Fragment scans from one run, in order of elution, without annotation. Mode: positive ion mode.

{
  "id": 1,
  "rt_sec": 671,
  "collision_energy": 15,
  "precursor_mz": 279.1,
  "ions": [[77.0, 7], [95.0, 6], [115.1, 5], [128.1, 20], [133.1, 23], [153.0, 10], [154.1, 7], [169.1, 19], [171.0, 23], [171.9, 3], [173.1, 8], [174.1, 4], [175.2, 13], [183.0, 5], [189.1, 4], [191.1, 4], [196.0, 11], [199.9, 10], [201.0, 76], [201.4, 5], [201.5, 8], [202.1, 10], [212.0, 5], [245.2, 9], [279.1, 100], [279.4, 5]]
}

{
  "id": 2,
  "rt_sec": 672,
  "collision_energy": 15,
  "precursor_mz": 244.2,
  "ions": [[51.9, 30], [57.4, 85], [64.3, 39], [65.5, 29], [69.9, 33], [77.5, 80], [79.0, 32], [82.0, 38], [87.1, 32], [96.1, 29], [98.8, 52], [102.8, 59], [105.0, 100], [105.1, 37], [105.6, 32], [124.0, 51], [126.8, 31], [133.1, 28], [135.7, 29], [157.5, 52], [159.1, 31], [176.6, 41], [180.4, 76], [182.0, 26], [191.6, 41], [219.2, 25], [221.1, 58], [235.7, 38]]
}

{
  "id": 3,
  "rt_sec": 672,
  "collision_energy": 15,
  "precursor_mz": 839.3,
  "ions": [[63.3, 29], [92.7, 8], [146.1, 2], [175.0, 2], [185.3, 2], [213.0, 2], [293.2, 2], [441.1, 2], [470.8, 2], [515.8, 3], [562.6, 2], [605.3, 2], [609.4, 5], [618.0, 3], [619.5, 2], [650.9, 2], [707.3, 2], [722.7, 5], [725.3, 2], [820.5, 5], [821.4, 2], [827.7, 4], [833.3, 2], [835.2, 3], [837.5, 2], [839.1, 4], [839.3, 100], [839.6, 3]]
}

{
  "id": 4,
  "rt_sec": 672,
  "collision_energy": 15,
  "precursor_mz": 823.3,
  "ions": [[84.1, 2], [113.1, 5], [164.0, 3], [165.1, 2], [185.1, 2], [344.9, 2], [430.2, 3], [465.7, 3], [500.3, 3], [545.4, 2], [566.3, 3], [625.8, 2], [647.5, 2], [679.3, 7], [711.3, 2], [712.3, 2], [712.3, 5], [751.3, 11], [752.3, 19], [752.9, 3], [753.3, 2], [753.3, 2], [754.1, 2], [762.0, 2], [790.8, 3], [823.1, 2], [823.3, 2], [823.3, 100]]
}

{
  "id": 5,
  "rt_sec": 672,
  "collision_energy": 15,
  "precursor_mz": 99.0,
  "ions": [[94.1, 100]]
}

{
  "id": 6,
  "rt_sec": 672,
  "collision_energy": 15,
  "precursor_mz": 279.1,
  "ions": [[95.0, 2], [120.1, 3], [122.1, 4], [123.0, 7], [124.2, 3], [129.1, 2], [133.0, 8], [141.1, 3], [154.1, 3], [156.1, 3], [156.9, 4], [159.0, 3], [171.0, 8], [172.9, 3], [176.6, 3], [178.1, 3], [183.0, 8], [189.1, 3], [191.1, 3], [191.1, 7], [201.0, 100], [202.1, 31], [265.3, 4], [279.1, 35]]
}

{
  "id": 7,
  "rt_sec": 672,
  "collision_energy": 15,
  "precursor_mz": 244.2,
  "ions": [[150.6, 19], [155.1, 17], [161.1, 11], [174.9, 17], [175.1, 13], [201.1, 11], [203.1, 15], [226.2, 100], [227.2, 56], [231.1, 11]]
}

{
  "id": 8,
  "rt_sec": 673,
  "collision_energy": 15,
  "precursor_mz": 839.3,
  "ions": [[64.0, 2], [136.1, 2], [227.2, 3], [298.1, 2], [314.1, 2], [347.5, 6], [354.6, 11], [380.2, 1], [387.2, 1], [418.9, 2], [477.8, 2], [525.3, 1], [531.3, 4], [572.3, 3], [603.8, 2], [612.9, 1], [618.4, 1], [618.9, 2], [622.4, 3], [648.2, 2], [703.7, 1], [704.6, 2], [741.3, 2], [781.8, 1], [792.1, 2], [839.0, 2], [839.3, 100], [839.6, 1]]
}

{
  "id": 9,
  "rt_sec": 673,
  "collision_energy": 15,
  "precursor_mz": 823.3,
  "ions": [[223.1, 2], [253.4, 16], [270.1, 2], [274.8, 2], [328.2, 2], [545.6, 5], [571.0, 2], [576.4, 3], [594.2, 2], [603.2, 2], [603.3, 2], [609.0, 3], [610.2, 2], [652.3, 2], [679.3, 6], [696.6, 3], [706.5, 2], [711.3, 4], [751.3, 6], [751.3, 14], [752.3, 6], [753.3, 2], [785.9, 3], [805.5, 2], [820.7, 4], [821.4, 2], [823.3, 100], [823.4, 3]]
}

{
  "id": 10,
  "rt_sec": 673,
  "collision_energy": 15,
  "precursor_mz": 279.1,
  "ions": [[95.0, 14], [107.0, 4], [109.1, 4], [115.1, 6], [119.1, 4], [123.0, 4], [128.1, 12], [137.1, 7], [151.1, 4], [153.1, 4], [168.9, 10], [171.0, 23], [173.1, 21], [173.1, 5], [174.1, 9], [184.0, 7], [201.0, 100], [202.1, 6], [202.1, 12], [203.1, 6], [209.1, 4], [225.1, 6], [241.1, 6], [266.8, 5], [273.8, 7], [279.1, 59], [279.1, 25], [279.2, 5]]
}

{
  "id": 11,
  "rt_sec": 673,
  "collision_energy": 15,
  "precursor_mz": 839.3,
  "ions": [[53.2, 4], [65.7, 4], [76.6, 6], [91.4, 12], [106.9, 10], [109.5, 10], [117.2, 9], [120.9, 5], [163.9, 9], [178.3, 4], [195.0, 4], [206.0, 15], [234.3, 4], [276.2, 10], [296.1, 11], [318.0, 5], [364.8, 4], [637.1, 5], [638.0, 6], [669.4, 3], [692.1, 4], [759.7, 7], [790.9, 5], [812.7, 4], [818.7, 10], [839.2, 4], [839.3, 100], [839.5, 4]]
}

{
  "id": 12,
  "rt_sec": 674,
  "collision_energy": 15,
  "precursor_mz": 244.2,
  "ions": [[67.1, 19], [72.5, 19], [80.8, 11], [95.1, 13], [95.2, 8], [105.3, 27], [116.1, 23], [117.6, 11], [120.8, 10], [137.7, 13], [143.2, 9], [145.1, 11], [153.4, 9], [160.0, 31], [163.1, 16], [167.5, 100], [184.3, 10], [191.1, 14], [200.7, 92], [200.7, 8], [201.9, 8], [215.1, 11], [216.1, 20], [220.0, 8], [226.1, 9], [226.2, 12], [228.2, 16]]
}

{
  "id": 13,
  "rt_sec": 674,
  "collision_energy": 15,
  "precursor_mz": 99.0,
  "ions": [[69.6, 18], [75.7, 12], [82.9, 100], [83.6, 30], [87.0, 44], [93.0, 46], [94.4, 31], [96.6, 26]]
}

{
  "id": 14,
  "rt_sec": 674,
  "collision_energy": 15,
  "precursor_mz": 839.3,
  "ions": [[164.0, 3], [178.6, 2], [183.1, 2], [233.9, 2], [271.6, 2], [319.4, 2], [330.4, 4], [378.7, 4], [396.3, 2], [402.2, 2], [481.3, 2], [495.0, 2], [508.7, 2], [532.3, 1], [584.4, 2], [595.6, 2], [620.9, 2], [672.0, 2], [686.8, 1], [699.1, 4], [754.0, 2], [762.9, 2], [797.8, 3], [828.6, 2], [830.1, 2], [830.4, 2], [836.0, 3], [839.3, 100]]
}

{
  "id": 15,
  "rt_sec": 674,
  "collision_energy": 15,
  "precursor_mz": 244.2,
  "ions": [[69.1, 4], [76.2, 5], [80.7, 4], [81.0, 4], [88.3, 3], [95.1, 5], [98.7, 4], [101.0, 5], [105.1, 5], [105.9, 7], [106.0, 16], [119.3, 6], [125.1, 13], [131.1, 20], [136.0, 4], [139.1, 3], [144.1, 4], [149.1, 5], [161.0, 6], [174.9, 7], [185.0, 5], [204.6, 4], [205.5, 10], [206.2, 90], [206.3, 3], [214.5, 100], [228.1, 5], [244.2, 9]]
}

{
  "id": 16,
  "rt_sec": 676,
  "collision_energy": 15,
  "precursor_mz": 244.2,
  "ions": [[56.1, 32], [57.8, 100], [59.1, 30], [60.0, 59], [65.8, 37], [75.4, 42], [83.0, 100], [86.0, 28], [104.5, 27], [107.9, 56], [109.0, 26], [112.5, 26], [113.0, 28], [117.6, 29], [132.9, 35], [136.1, 37], [137.2, 34], [138.4, 50], [175.9, 36], [177.1, 27], [181.5, 27], [185.4, 27], [188.2, 92], [201.1, 34], [217.1, 54], [219.6, 31], [222.2, 40], [229.4, 31]]
}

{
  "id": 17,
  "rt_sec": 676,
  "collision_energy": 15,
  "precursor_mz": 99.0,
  "ions": [[54.5, 57], [67.2, 57], [68.1, 86], [82.9, 100]]
}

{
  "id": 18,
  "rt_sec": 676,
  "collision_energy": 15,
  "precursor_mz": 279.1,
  "ions": [[65.0, 9], [128.1, 6], [129.1, 9], [133.7, 5], [136.8, 87], [139.1, 7], [145.0, 7], [150.0, 5], [154.1, 11], [154.1, 12], [160.1, 4], [171.0, 4], [173.1, 22], [183.0, 4], [184.0, 9], [190.6, 9], [201.0, 100], [202.1, 34], [213.0, 11], [215.0, 5], [216.0, 5], [218.8, 5], [218.9, 5], [225.1, 6], [241.1, 11], [277.2, 6], [279.1, 40], [279.1, 22]]
}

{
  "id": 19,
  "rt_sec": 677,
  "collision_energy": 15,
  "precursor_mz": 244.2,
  "ions": [[83.1, 33], [119.1, 100], [120.0, 31], [132.0, 100], [153.1, 71], [169.1, 53], [174.3, 37], [185.1, 41], [188.1, 71], [202.1, 39], [226.2, 59], [226.4, 33], [227.2, 69], [229.1, 39], [244.3, 35]]
}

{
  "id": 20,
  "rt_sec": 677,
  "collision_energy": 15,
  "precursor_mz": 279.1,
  "ions": [[95.0, 5], [116.1, 5], [128.1, 4], [129.1, 3], [129.1, 6], [129.1, 6], [133.0, 5], [145.0, 5], [156.9, 4], [165.1, 9], [170.0, 7], [171.0, 12], [172.0, 4], [173.1, 18], [181.1, 4], [184.0, 6], [190.1, 7], [198.1, 7], [199.1, 4], [200.1, 4], [201.0, 63], [202.1, 19], [241.1, 8], [249.5, 8], [261.2, 7], [270.7, 20], [274.7, 6], [279.1, 100]]
}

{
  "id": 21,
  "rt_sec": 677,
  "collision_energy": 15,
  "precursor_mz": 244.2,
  "ions": [[50.3, 29], [50.5, 35], [51.8, 47], [53.4, 70], [71.7, 85], [71.8, 45], [80.7, 30], [84.5, 80], [95.1, 48], [98.8, 100], [105.1, 28], [106.3, 31], [109.5, 37], [119.7, 30], [125.0, 32], [144.1, 59], [148.8, 43], [148.9, 37], [166.2, 59], [171.1, 26], [175.2, 26], [200.7, 39], [214.1, 24], [220.9, 25], [226.2, 29], [227.3, 26], [227.3, 31], [232.5, 50]]
}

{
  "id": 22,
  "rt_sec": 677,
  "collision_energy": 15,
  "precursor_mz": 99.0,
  "ions": [[52.3, 100], [96.6, 43]]
}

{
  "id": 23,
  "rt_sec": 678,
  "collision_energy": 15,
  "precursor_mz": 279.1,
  "ions": [[107.9, 100], [128.1, 10], [129.7, 7], [140.9, 76], [147.0, 5], [157.0, 6], [165.1, 5], [166.1, 21], [166.8, 92], [170.1, 8], [171.9, 8], [173.0, 7], [173.1, 22], [174.1, 5], [183.0, 7], [194.9, 9], [199.0, 9], [201.0, 7], [201.0, 93], [202.1, 7], [203.5, 12], [204.1, 7], [205.1, 6], [219.1, 9], [245.2, 8], [251.1, 5], [279.1, 93], [279.1, 21]]
}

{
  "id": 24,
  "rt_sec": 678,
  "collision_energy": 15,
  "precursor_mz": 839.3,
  "ions": [[56.5, 4], [95.2, 2], [120.1, 2], [157.1, 2], [228.2, 3], [235.1, 2], [242.8, 3], [253.1, 2], [283.0, 1], [356.2, 5], [371.6, 6], [389.2, 4], [503.8, 3], [539.6, 1], [547.0, 1], [572.4, 2], [641.3, 2], [695.2, 2], [714.6, 2], [738.9, 2], [751.4, 2], [757.8, 2], [773.6, 5], [788.0, 2], [826.5, 2], [839.3, 100], [839.3, 2], [839.6, 3]]
}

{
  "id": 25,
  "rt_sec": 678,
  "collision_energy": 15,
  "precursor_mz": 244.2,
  "ions": [[51.7, 24], [91.1, 38], [118.1, 28], [136.0, 42], [140.9, 30], [141.1, 23], [143.1, 20], [149.1, 65], [171.1, 58], [191.1, 27], [197.8, 24], [202.1, 35], [211.1, 49], [227.2, 100], [231.2, 20]]
}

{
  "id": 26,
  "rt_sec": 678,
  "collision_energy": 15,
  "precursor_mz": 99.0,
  "ions": [[58.9, 100]]
}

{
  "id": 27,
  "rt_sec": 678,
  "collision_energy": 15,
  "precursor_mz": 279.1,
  "ions": [[77.7, 3], [95.0, 4], [120.1, 3], [128.1, 12], [129.3, 3], [132.0, 3], [139.0, 5], [145.0, 4], [152.1, 5], [154.2, 3], [155.9, 3], [157.0, 3], [166.8, 5], [171.0, 15], [172.1, 3], [173.1, 10], [174.1, 3], [183.0, 4], [198.9, 4], [201.0, 100], [201.2, 5], [202.1, 23], [221.0, 3], [241.1, 3], [241.1, 3], [249.5, 3], [279.1, 43], [279.1, 4]]
}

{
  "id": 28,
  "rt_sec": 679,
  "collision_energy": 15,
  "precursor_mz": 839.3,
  "ions": [[84.0, 3], [95.1, 6], [197.1, 4], [220.1, 7], [237.3, 5], [243.1, 3], [292.3, 4], [303.2, 7], [308.5, 8], [341.3, 6], [493.8, 5], [500.6, 4], [615.4, 4], [651.7, 6], [653.6, 9], [657.0, 6], [729.6, 8], [777.7, 5], [778.6, 11], [796.8, 7], [799.8, 9], [803.6, 3], [817.9, 4], [823.2, 8], [836.2, 10], [839.3, 9], [839.3, 100], [839.3, 28]]
}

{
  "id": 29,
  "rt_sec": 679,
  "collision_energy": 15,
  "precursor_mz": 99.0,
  "ions": [[52.8, 22], [55.0, 100], [59.7, 43], [62.6, 24], [63.7, 28], [63.9, 24], [63.9, 10], [65.5, 19], [65.6, 69], [67.6, 21], [68.2, 19], [70.8, 52], [71.0, 11], [71.5, 25], [79.2, 18], [80.9, 9], [81.9, 13], [83.8, 17], [85.7, 23], [88.0, 9], [90.7, 16], [90.9, 9], [96.4, 16], [97.1, 17]]
}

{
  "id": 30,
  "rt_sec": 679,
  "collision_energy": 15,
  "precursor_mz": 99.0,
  "ions": [[61.5, 100], [81.0, 80]]
}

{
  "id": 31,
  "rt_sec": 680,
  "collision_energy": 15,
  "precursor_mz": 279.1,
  "ions": [[56.9, 6], [64.4, 11], [70.8, 12], [72.8, 6], [81.7, 6], [87.1, 8], [90.0, 6], [92.1, 9], [108.6, 15], [120.1, 13], [123.0, 6], [127.6, 18], [154.1, 8], [166.5, 7], [168.6, 6], [171.0, 12], [174.1, 10], [187.4, 14], [191.3, 11], [201.0, 100], [201.9, 7], [202.1, 10], [209.0, 7], [229.3, 38], [241.3, 7], [242.0, 11], [248.0, 6], [279.1, 45]]
}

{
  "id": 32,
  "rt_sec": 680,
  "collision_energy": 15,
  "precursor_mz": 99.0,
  "ions": [[64.0, 100]]
}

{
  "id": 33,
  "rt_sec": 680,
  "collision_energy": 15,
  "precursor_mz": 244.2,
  "ions": [[77.0, 8], [88.9, 31], [89.4, 13], [93.1, 15], [115.1, 18], [134.1, 19], [142.4, 8], [145.1, 13], [145.9, 10], [175.2, 30], [187.1, 19], [197.9, 25], [206.0, 15], [227.7, 10], [229.0, 100], [230.1, 13]]
}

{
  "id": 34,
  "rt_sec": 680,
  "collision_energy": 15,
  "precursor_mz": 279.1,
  "ions": [[77.0, 10], [95.0, 5], [125.0, 4], [128.1, 10], [129.1, 4], [129.1, 14], [132.5, 7], [133.0, 14], [133.9, 7], [134.1, 9], [154.1, 3], [156.9, 3], [165.1, 8], [170.0, 4], [171.0, 4], [173.1, 18], [177.0, 6], [183.0, 17], [184.0, 4], [185.1, 3], [198.8, 5], [201.0, 20], [201.1, 100], [201.2, 6], [201.4, 5], [202.1, 27], [258.0, 4], [279.1, 75]]
}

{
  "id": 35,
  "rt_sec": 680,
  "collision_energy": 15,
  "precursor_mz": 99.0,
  "ions": [[55.4, 100], [57.2, 29], [93.4, 12], [95.5, 50]]
}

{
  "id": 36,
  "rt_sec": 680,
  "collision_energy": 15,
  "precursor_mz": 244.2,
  "ions": [[50.5, 22], [65.9, 33], [116.0, 18], [122.1, 30], [122.1, 25], [132.1, 18], [133.1, 15], [186.1, 24], [191.0, 38], [196.4, 23], [201.2, 47], [217.1, 24], [226.2, 100], [227.2, 28], [232.1, 30]]
}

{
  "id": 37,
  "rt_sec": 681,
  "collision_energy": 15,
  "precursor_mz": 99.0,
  "ions": [[54.9, 15], [55.5, 38], [56.7, 33], [58.6, 81], [59.6, 21], [59.8, 24], [62.0, 47], [62.3, 36], [64.9, 31], [71.7, 23], [72.0, 38], [72.8, 100], [73.0, 15], [73.8, 30], [73.8, 25], [74.6, 44], [75.3, 22], [80.4, 22], [84.8, 39], [84.9, 24], [93.0, 17], [94.5, 30], [96.9, 15], [96.9, 20]]
}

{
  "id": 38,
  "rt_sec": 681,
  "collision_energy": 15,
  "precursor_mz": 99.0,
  "ions": [[55.1, 100]]
}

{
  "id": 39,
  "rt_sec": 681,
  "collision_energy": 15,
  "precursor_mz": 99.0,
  "ions": [[50.2, 37], [51.5, 10], [51.8, 69], [53.1, 20], [53.9, 36], [55.9, 13], [56.7, 19], [59.5, 12], [63.7, 11], [64.3, 15], [69.0, 100], [73.4, 52], [78.1, 11], [79.1, 18], [80.0, 13], [80.4, 10], [81.4, 11], [82.7, 15], [86.5, 20], [88.7, 10], [89.1, 9]]
}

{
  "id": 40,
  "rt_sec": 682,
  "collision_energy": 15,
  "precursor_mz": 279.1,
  "ions": [[78.4, 3], [95.0, 4], [96.2, 14], [121.0, 3], [129.1, 2], [133.0, 4], [153.1, 2], [167.1, 3], [170.0, 5], [171.0, 3], [173.1, 15], [183.0, 8], [184.0, 7], [191.1, 4], [201.0, 100], [202.1, 13], [213.0, 2], [222.1, 4], [233.1, 5], [262.1, 2], [271.5, 4], [279.1, 36]]
}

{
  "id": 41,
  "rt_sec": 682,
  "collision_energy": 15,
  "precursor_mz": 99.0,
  "ions": [[71.6, 100]]
}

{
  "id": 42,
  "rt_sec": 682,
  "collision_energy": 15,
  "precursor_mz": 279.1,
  "ions": [[97.1, 7], [98.9, 9], [105.9, 8], [109.1, 6], [145.0, 6], [153.1, 6], [154.1, 10], [165.1, 77], [167.1, 5], [171.0, 5], [172.0, 8], [173.1, 20], [183.0, 15], [193.3, 4], [196.1, 5], [199.0, 7], [200.9, 6], [201.0, 100], [201.1, 31], [202.1, 45], [202.1, 9], [202.4, 4], [210.1, 12], [213.0, 5], [227.3, 5], [243.0, 5], [278.8, 98], [279.1, 41]]
}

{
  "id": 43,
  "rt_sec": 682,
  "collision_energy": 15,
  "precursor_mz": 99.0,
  "ions": [[50.5, 8], [51.7, 18], [52.6, 8], [53.7, 76], [53.9, 16], [55.6, 9], [55.9, 9], [56.4, 100], [59.3, 10], [62.0, 14], [66.3, 16], [70.0, 7], [70.6, 9], [70.7, 11], [72.0, 7], [75.3, 7], [79.1, 7], [80.5, 47], [86.1, 12], [86.4, 17], [89.8, 7], [91.3, 14], [96.6, 15], [97.1, 11]]
}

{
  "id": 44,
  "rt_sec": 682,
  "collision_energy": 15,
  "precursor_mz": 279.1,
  "ions": [[95.0, 12], [111.1, 4], [115.9, 4], [128.1, 7], [129.3, 5], [171.0, 22], [173.1, 11], [182.4, 6], [184.0, 6], [193.1, 8], [199.0, 4], [201.1, 100], [202.1, 12], [202.2, 4], [207.1, 8], [213.0, 4], [213.4, 6], [217.0, 8], [225.1, 7], [237.0, 4], [238.7, 4], [238.7, 5], [247.3, 6], [255.1, 63], [255.2, 5], [262.3, 5], [265.1, 4], [279.1, 43]]
}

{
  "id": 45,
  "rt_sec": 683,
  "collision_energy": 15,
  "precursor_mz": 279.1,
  "ions": [[93.1, 4], [105.1, 5], [109.1, 5], [109.4, 5], [116.1, 3], [118.3, 7], [129.1, 8], [139.0, 2], [140.4, 4], [145.1, 2], [152.1, 3], [154.1, 8], [165.9, 3], [169.1, 3], [171.0, 3], [171.1, 3], [173.1, 13], [183.0, 4], [183.4, 4], [184.0, 3], [190.1, 3], [201.0, 100], [202.1, 10], [207.1, 7], [241.1, 5], [245.9, 5], [279.1, 46], [279.1, 4]]
}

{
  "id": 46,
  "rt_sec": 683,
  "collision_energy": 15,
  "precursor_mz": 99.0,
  "ions": [[51.0, 14], [51.7, 27], [53.2, 46], [55.0, 15], [57.1, 100], [57.5, 39], [59.0, 30], [62.0, 29], [63.0, 51], [63.1, 27], [65.1, 89], [68.7, 23], [72.1, 15], [73.7, 53], [74.1, 14], [77.0, 30], [79.1, 32], [82.0, 45], [83.6, 26], [85.7, 50], [86.8, 23], [88.3, 29], [89.7, 41], [91.0, 23], [94.3, 33], [97.4, 42]]
}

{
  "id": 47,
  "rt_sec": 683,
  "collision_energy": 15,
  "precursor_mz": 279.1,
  "ions": [[77.0, 8], [107.5, 5], [118.0, 4], [123.0, 3], [130.1, 3], [137.6, 7], [144.1, 5], [147.1, 3], [155.1, 4], [161.4, 68], [164.2, 6], [171.2, 3], [171.9, 3], [173.1, 3], [198.1, 3], [198.5, 5], [199.7, 4], [201.0, 60], [202.1, 7], [207.6, 100], [207.7, 3], [228.8, 3], [238.6, 4], [242.7, 7], [266.1, 3], [266.6, 5], [279.1, 16], [279.1, 30]]
}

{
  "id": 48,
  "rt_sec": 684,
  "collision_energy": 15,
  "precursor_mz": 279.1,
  "ions": [[54.1, 35], [81.1, 4], [93.1, 5], [95.1, 6], [109.1, 4], [117.0, 4], [123.0, 4], [135.1, 4], [146.2, 7], [173.1, 29], [177.0, 7], [184.0, 4], [197.5, 6], [201.0, 100], [201.1, 5], [201.1, 4], [201.3, 4], [202.1, 17], [203.1, 8], [205.1, 5], [217.0, 5], [233.5, 5], [236.0, 4], [241.1, 11], [249.6, 4], [255.7, 12], [279.1, 32], [279.1, 39]]
}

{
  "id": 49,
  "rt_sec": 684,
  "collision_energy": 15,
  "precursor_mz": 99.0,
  "ions": [[53.5, 46], [55.5, 66], [56.3, 55], [59.4, 37], [59.5, 46], [60.1, 80], [61.8, 59], [64.3, 35], [64.3, 52], [65.0, 48], [65.6, 52], [65.9, 91], [66.5, 39], [66.9, 35], [68.1, 100], [68.5, 41], [68.7, 91], [74.8, 52], [78.4, 43], [78.9, 85], [83.0, 72], [83.5, 91], [87.9, 33], [88.9, 43], [95.2, 44]]
}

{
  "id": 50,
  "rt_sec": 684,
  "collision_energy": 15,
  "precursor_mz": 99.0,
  "ions": [[67.7, 100]]
}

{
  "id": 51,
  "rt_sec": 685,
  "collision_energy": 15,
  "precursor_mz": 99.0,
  "ions": [[50.4, 28], [54.4, 40], [56.4, 15], [59.1, 22], [63.4, 100], [65.2, 17], [66.6, 18], [68.5, 15], [69.7, 39], [73.0, 51], [77.8, 18], [78.8, 15], [82.3, 42], [84.8, 19], [85.3, 15], [89.3, 41], [94.2, 24], [96.4, 20]]
}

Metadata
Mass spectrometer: Waters SYNAPT G2-S
